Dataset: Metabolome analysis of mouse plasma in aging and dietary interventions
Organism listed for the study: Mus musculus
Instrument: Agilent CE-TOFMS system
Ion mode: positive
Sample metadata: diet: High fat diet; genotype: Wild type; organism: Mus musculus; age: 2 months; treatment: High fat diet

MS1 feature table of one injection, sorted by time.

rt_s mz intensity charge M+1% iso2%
3136 135.027 3.1e3 - - -
3138 151.095 4.3e3 - - -
3138 66.841 3.6e3 - - -
3138 67.030 3.3e3 - - -
3138 67.011 3.3e3 - - -
3138 162.991 5.1e3 - - -
3138 87.077 2.6e3 - - -
3139 67.242 3.0e3 - - -
3140 116.996 5.0e3 - - -
3140 66.865 3.7e3 - - -
3140 83.149 2.6e3 - - -
3141 66.898 3.5e3 - - -
3142 66.983 3.3e3 - - -
3143 153.035 6.1e3 - - -
3143 68.017 3.9e3 - - -
3144 66.667 4.2e3 - - -
3145 425.213 6.7e3 - - -
3146 64.019 3.5e3 - - -
3146 66.029 8.9e3 - - -
3148 116.996 5.8e3 - - -
3150 66.945 3.2e3 - - -
3151 66.997 3.2e3 - - -
3152 153.031 6.6e3 - - -
3153 64.984 2.9e3 - - -
3154 66.540 5.0e3 - - -
3155 67.181 3.1e3 - - -
3156 75.082 5.4e3 - - -
3156 67.138 4.2e3 - - -
3157 66.554 5.0e3 - - -
3159 297.245 2.6e3 1 24 -
3161 425.219 7.0e3 - - -
3161 67.209 3.1e3 - - -
3162 83.149 2.8e3 - - -
3163 68.997 5.8e3 - - -
3164 135.027 2.9e3 - - -
3164 66.780 3.9e3 - - -
3165 151.095 4.5e3 - - -
3166 66.160 1.3e4 - - -
3166 162.995 4.2e3 - - -
3167 162.990 3.7e3 - - -
3168 68.023 4.2e3 - - -
3168 67.026 3.4e3 - - -
3168 297.239 2.9e3 - - -
3168 116.996 5.3e3 - - -
3169 66.182 1.3e4 - - -
3171 425.213 7.7e3 - - -
3171 107.072 3.9e3 - - -
3172 165.063 6.2e3 - - -
3172 66.832 3.7e3 - - -
3173 93.092 4.8e3 - - -
3173 67.328 2.7e3 - - -
3176 116.991 6.7e3 - - -
3176 162.990 5.3e3 - - -
3177 66.606 4.8e3 - - -
3177 107.069 3.7e3 - - -
3178 195.116 5.3e3 - - -
3178 93.054 4.7e3 - - -
3178 67.002 3.1e3 - - -
3178 67.304 2.6e3 - - -
3178 65.879 1.1e4 - - -
3178 65.986 9.4e3 - - -
3180 66.380 6.0e3 - - -
3180 68.024 4.0e3 - - -
3180 68.018 3.9e3 - - -
3180 97.211 3.4e3 - - -
3181 67.162 3.4e3 - - -
3182 425.220 6.9e3 - - -
3182 66.611 4.6e3 - - -
3184 66.474 5.4e3 - - -
3184 55.037 1.1e4 - - -
3186 385.291 2.6e3 - - -
3186 66.230 8.2e3 - - -
3186 311.260 4.1e3 - - -
3186 107.069 3.9e3 - - -
3187 67.304 2.6e3 - - -
3188 65.818 1.2e4 - - -
3188 97.202 3.7e3 - - -
3191 83.149 2.6e3 - - -
3192 385.291 2.8e3 - - -
3192 67.294 2.7e3 - - -
3192 67.351 2.6e3 - - -
3193 65.794 1.3e4 - - -
3194 66.230 8.7e3 - - -
3196 68.017 3.8e3 - - -
3196 182.038 2.7e3 - - -
3199 93.091 5.0e3 - - -
3202 66.766 3.9e3 - - -
3202 66.992 3.5e3 - - -
3204 68.076 2.6e3 - - -
3204 297.239 2.6e3 - - -
3204 65.930 1.0e4 - - -
3204 116.996 5.6e3 - - -
3206 107.072 3.7e3 - - -
3206 66.747 4.0e3 - - -
3207 67.025 3.3e3 - - -
3208 297.239 2.9e3 1 24 -
3209 66.870 3.6e3 - - -
3210 65.986 9.0e3 - - -
3210 97.203 2.6e3 - - -
3210 65.920 1.0e4 - - -
3211 66.333 6.8e3 - - -
3212 66.230 8.3e3 - - -
3212 153.031 7.2e3 - - -
3212 66.813 3.6e3 - - -
3213 116.996 5.9e3 - - -
3213 135.027 2.9e3 - - -
3214 66.253 8.0e3 - - -
3214 162.991 5.0e3 - - -
3214 67.162 3.4e3 - - -
3214 66.352 6.5e3 - - -
3215 83.149 2.6e3 - - -
3216 425.220 6.8e3 - - -
3216 66.936 3.3e3 - - -
3219 87.080 2.7e3 - - -
3220 116.986 4.5e3 - - -
3221 457.353 3.4e3 1 19 -
3223 66.033 8.7e3 - - -
3224 65.883 1.1e4 - - -
3224 93.091 4.6e3 - - -
3224 66.747 4.1e3 - - -
3226 97.211 2.6e3 - - -
3226 66.324 7.0e3 - - -
3226 67.238 2.8e3 - - -
3228 93.054 4.6e3 - - -
3228 116.996 5.3e3 - - -
3228 135.027 2.9e3 - - -
3233 116.986 5.3e3 - - -
3234 162.991 4.6e3 - - -
3235 165.058 4.9e3 - - -
3235 93.088 4.5e3 - - -
3235 162.995 4.1e3 - - -
3235 67.167 3.4e3 - - -
3236 66.029 9.0e3 - - -
3236 66.931 3.5e3 - - -
3236 164.984 2.6e3 - - -
3236 66.182 1.3e4 - - -
3238 83.149 2.6e3 - - -
3239 66.615 4.6e3 - - -
3240 425.213 6.6e3 - - -
3240 107.069 3.8e3 - - -
3241 116.991 6.1e3 - - -
3241 84.962 3.1e3 - - -
3241 135.027 2.9e3 - - -
3242 67.304 2.6e3 - - -
3246 66.922 3.2e3 - - -
3246 66.484 5.6e3 - - -
3246 67.025 3.5e3 - - -
3246 68.071 2.6e3 - - -
3247 67.304 2.7e3 - - -
3250 65.939 9.6e3 - - -
3251 65.968 9.6e3 - - -
3252 66.653 4.5e3 - - -
3254 66.024 8.9e3 - - -
3256 87.080 2.6e3 - - -
3257 68.020 3.7e3 - - -
3258 66.610 4.8e3 - - -
3260 162.996 4.5e3 - - -
3260 107.069 3.6e3 - - -
3261 162.991 4.8e3 - - -
3262 66.211 8.7e3 - - -
3262 425.220 6.7e3 - - -
3262 66.587 4.7e3 - - -
3266 93.051 4.9e3 - - -
3266 66.719 4.1e3 - - -
3266 135.027 3.1e3 - - -
3266 67.219 2.9e3 - - -
3266 66.521 5.2e3 - - -
3268 425.213 6.6e3 - - -
3268 68.998 5.8e3 - - -
3268 68.017 4.4e3 - - -
3270 97.211 2.6e3 - - -
3271 125.039 2.9e3 - - -
3271 297.239 2.6e3 1 32 -
3273 425.220 6.5e3 1 30 -
3275 67.171 3.5e3 - - -
3276 66.983 3.4e3 - - -
3276 65.991 9.1e3 - - -
3276 66.422 5.7e3 - - -
3277 66.160 1.3e4 - - -
3277 66.024 9.1e3 - - -
3278 66.521 5.4e3 - - -
3278 66.644 4.3e3 - - -
3279 66.230 8.4e3 - - -
3280 66.936 3.4e3 - - -
3280 66.578 4.7e3 - - -
3280 162.991 4.1e3 - - -
3280 66.879 3.7e3 - - -
3280 67.026 3.4e3 - - -
3281 135.023 2.9e3 - - -
3283 162.995 4.1e3 - - -
3284 66.823 3.8e3 - - -
3286 66.352 6.3e3 - - -
3286 66.757 4.0e3 - - -
3286 135.027 2.9e3 - - -
3286 66.160 1.3e4 - - -
3288 93.054 4.6e3 - - -
3289 55.037 1.0e4 - - -
3289 162.991 4.1e3 - - -
3290 66.024 8.7e3 - - -
3290 116.986 5.3e3 - - -
3290 68.024 4.0e3 - - -
3291 66.728 3.9e3 - - -
3291 385.291 2.7e3 - - -
3293 107.069 3.6e3 - - -
3293 297.245 2.7e3 - - -
3294 66.691 4.3e3 - - -
3294 182.038 2.6e3 - - -
